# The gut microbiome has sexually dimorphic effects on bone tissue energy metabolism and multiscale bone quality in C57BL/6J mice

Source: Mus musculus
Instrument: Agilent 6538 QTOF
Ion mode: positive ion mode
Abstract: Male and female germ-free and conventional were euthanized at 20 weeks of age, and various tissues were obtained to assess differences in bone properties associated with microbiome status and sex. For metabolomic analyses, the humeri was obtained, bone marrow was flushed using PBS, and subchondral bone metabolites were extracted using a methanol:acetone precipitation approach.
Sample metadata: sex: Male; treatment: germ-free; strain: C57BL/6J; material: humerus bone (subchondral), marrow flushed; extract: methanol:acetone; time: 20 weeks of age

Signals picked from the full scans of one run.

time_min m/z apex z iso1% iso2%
0.39 215.119 2.1e3 - - -
0.39 227.950 1.8e3 - - -
0.39 315.187 1.7e3 - - -
0.39 189.010 1.6e3 - - -
0.39 226.210 1.4e3 - - -
0.39 437.183 1.4e3 - - -
0.42 274.058 2.5e3 - - -
0.42 331.204 1.7e3 - - -
0.42 104.104 1.4e3 - - -
0.44 702.850 4.7e3 - - -
0.44 126.969 1.8e3 - - -
0.44 227.027 1.4e3 - - -
0.44 240.171 1.3e3 - - -
0.46 217.097 6.7e3 - - -
0.46 233.072 3.3e3 - - -
0.46 203.061 2.2e3 - - -
0.46 437.190 1.4e3 - - -
0.46 515.882 1.3e3 - - -
0.48 226.152 6.9e3 - - -
0.48 231.058 3.4e3 - - -
0.48 269.991 2.5e3 - - -
0.48 323.039 1.7e3 - - -
0.48 163.125 1.5e3 - - -
0.48 311.923 1.4e3 - - -
0.48 273.160 1.4e3 - - -
0.51 171.182 1.3e3 - - -
0.53 431.060 2.7e3 - - -
0.53 213.007 2.3e3 - - -
0.53 317.116 1.7e3 - - -
0.53 158.013 1.6e3 - - -
0.53 333.156 1.1e3 - - -
0.55 298.965 4.6e3 - - -
0.55 319.145 3.7e3 - - -
0.55 135.102 2.8e3 - - -
0.55 252.965 2.1e3 - - -
0.58 389.243 2.1e3 - - -
0.58 133.980 2.1e3 - - -
0.60 217.103 6.3e3 - - -
0.60 175.030 5.4e3 - - -
0.60 231.053 3.3e3 - - -
0.60 104.958 2.9e3 - - -
0.60 245.095 2.5e3 - - -
0.60 203.026 2.4e3 - - -
0.60 289.155 2.1e3 - - -
0.60 651.855 1.2e3 - - -
0.62 148.110 7.9e3 - - -
0.62 176.141 3.8e3 - - -
0.62 162.012 2.7e3 - - -
0.62 136.045 1.6e3 - - -
0.64 295.087 6.0e3 - - -
0.67 162.047 5.7e3 - - -
0.67 305.154 3.9e3 - - -
0.67 161.013 3.2e3 - - -
0.67 190.039 2.6e3 - - -
0.67 349.176 1.9e3 - - -
0.67 369.252 1.7e3 - - -
0.67 355.148 1.5e3 - - -
0.67 192.155 1.4e3 - - -
0.69 184.977 7.1e3 - - -
0.69 160.031 2.9e3 - - -
0.69 355.141 1.9e3 - - -
0.71 295.147 3.3e3 - - -
0.71 369.258 1.8e3 - - -
0.71 296.289 1.2e3 - - -
0.73 214.136 5.4e3 - - -
0.73 289.119 2.3e3 - - -
0.73 217.041 2.1e3 - - -
0.73 120.078 1.6e3 - - -
0.73 191.024 1.5e3 - - -
0.73 267.113 1.5e3 - - -
0.73 276.059 1.5e3 - - -
0.76 231.058 3.9e3 - - -
0.76 141.134 1.3e3 - - -
0.78 213.139 2.0e3 - - -
0.78 227.158 1.3e3 - - -
0.83 737.539 5.5e3 - - -
0.83 439.127 3.5e3 - - -
0.85 453.312 8.4e3 - - -
0.87 442.252 7.0e3 - - -
1.71 710.468 7.9e3 - - -
1.71 732.542 7.9e3 - - -
1.87 869.475 8.5e3 - - -
1.87 819.467 7.1e3 - - -
1.98 854.570 6.5e3 - - -
2.01 473.193 7.3e3 - - -
2.03 261.482 8.3e3 - - -
2.05 597.302 8.3e3 - - -
2.07 371.943 8.4e3 - - -
2.10 451.242 7.5e3 - - -
2.14 523.262 6.6e3 - - -
2.16 305.379 5.4e3 - - -
2.19 136.110 6.9e3 - - -
2.21 214.197 6.6e3 - - -
2.26 139.100 8.0e3 - - -
2.30 991.606 7.1e3 - - -
2.30 529.294 7.1e3 - - -
2.32 802.492 6.1e3 - - -
2.37 332.325 7.7e3 - - -
2.37 340.387 7.7e3 - - -
2.39 685.833 7.8e3 - - -
2.39 258.275 7.3e3 - - -
2.39 906.785 5.7e3 - - -
2.41 855.792 7.4e3 - - -
2.41 872.785 7.2e3 - - -
2.41 304.292 7.1e3 - - -
2.41 929.593 6.4e3 - - -
2.44 496.323 8.3e3 - - -
2.44 838.794 7.8e3 - - -
2.44 923.777 7.2e3 - - -
2.46 104.257 7.8e3 - - -
2.46 991.763 6.5e3 - - -
2.48 104.275 7.3e3 - - -
2.48 104.346 5.7e3 - - -
2.51 753.826 8.1e3 - - -
2.51 821.808 7.6e3 - - -
2.53 106.108 7.4e3 - - -
2.53 889.798 6.3e3 - - -
2.55 804.819 7.4e3 - - -
2.57 736.831 8.4e3 - - -
2.57 379.913 7.8e3 - - -
2.57 583.873 7.7e3 - - -
2.57 305.081 7.6e3 - - -
2.57 1021.617 5.9e3 - - -
2.60 719.843 7.6e3 - - -
2.60 453.157 7.5e3 - - -
2.60 130.155 6.8e3 - - -
2.60 872.804 5.8e3 - - -
2.62 651.855 8.0e3 - - -
2.62 787.831 6.7e3 - - -
2.64 234.976 7.2e3 - - -
2.64 566.880 6.7e3 - - -
2.64 104.349 5.9e3 - - -
2.66 456.762 8.0e3 - - -
2.66 498.891 6.6e3 - - -
2.71 216.918 7.4e3 - - -
2.73 577.378 6.8e3 - - -
2.78 313.048 6.6e3 - - -
2.80 551.885 8.0e3 - - -
2.80 218.962 6.5e3 - - -
2.80 526.833 6.4e3 - - -
2.80 110.031 6.0e3 - - -
2.85 541.841 8.2e3 - - -
2.85 291.062 8.1e3 - - -
2.85 527.815 7.8e3 - - -
2.85 495.827 7.3e3 - - -
2.87 439.141 8.1e3 - - -
2.87 933.562 5.4e3 - - -
2.91 460.307 8.0e3 - - -
2.94 260.066 6.2e3 - - -
2.96 380.008 8.1e3 - - -
2.96 573.899 7.7e3 - - -
2.98 147.087 7.4e3 - - -
3.00 221.035 8.3e3 - - -
3.07 627.308 6.6e3 - - -
3.10 497.323 8.2e3 - - -
3.12 582.319 5.6e3 - - -
3.14 504.328 7.6e3 - - -
3.14 228.050 7.5e3 - - -
3.14 614.362 7.4e3 - - -
3.14 517.835 6.9e3 - - -
3.14 595.909 6.4e3 - - -
3.23 531.288 6.2e3 - - -
3.25 523.302 8.3e3 - - -
3.28 600.349 6.3e3 - - -
3.28 521.252 5.2e3 - - -
3.30 636.883 5.2e3 - - -
3.35 636.874 6.7e3 - - -
3.35 498.992 5.0e3 - - -
3.37 558.301 6.8e3 - - -
3.37 259.909 4.8e3 - - -
3.39 548.353 7.1e3 - - -
3.41 560.292 6.6e3 - - -
3.41 453.157 5.8e3 - - -
3.44 545.320 7.9e3 - - -
3.44 603.335 6.9e3 - - -
3.44 176.141 5.7e3 - - -
3.44 151.126 5.3e3 - - -
3.44 608.866 4.8e3 - - -
3.46 106.948 7.4e3 - - -
3.46 580.315 7.1e3 - - -
3.46 565.275 6.7e3 - - -
3.48 430.908 8.1e3 - - -
3.48 595.349 6.7e3 - - -
3.48 566.880 6.5e3 - - -
3.48 176.150 4.9e3 - - -
3.53 114.088 5.5e3 - - -
3.55 208.886 6.3e3 - - -
3.60 222.864 6.4e3 - - -
3.60 107.070 6.0e3 - - -
3.62 106.062 5.0e3 - - -
3.62 224.862 4.3e3 - - -
3.62 270.792 3.7e3 - - -
3.62 398.735 3.3e3 - - -
3.64 365.100 8.1e3 - - -
3.64 254.816 5.1e3 - - -
3.64 627.265 3.9e3 - - -
3.64 286.765 3.4e3 - - -
3.66 288.765 4.6e3 - - -
3.71 204.118 4.8e3 - - -
3.75 104.513 8.4e3 - - -
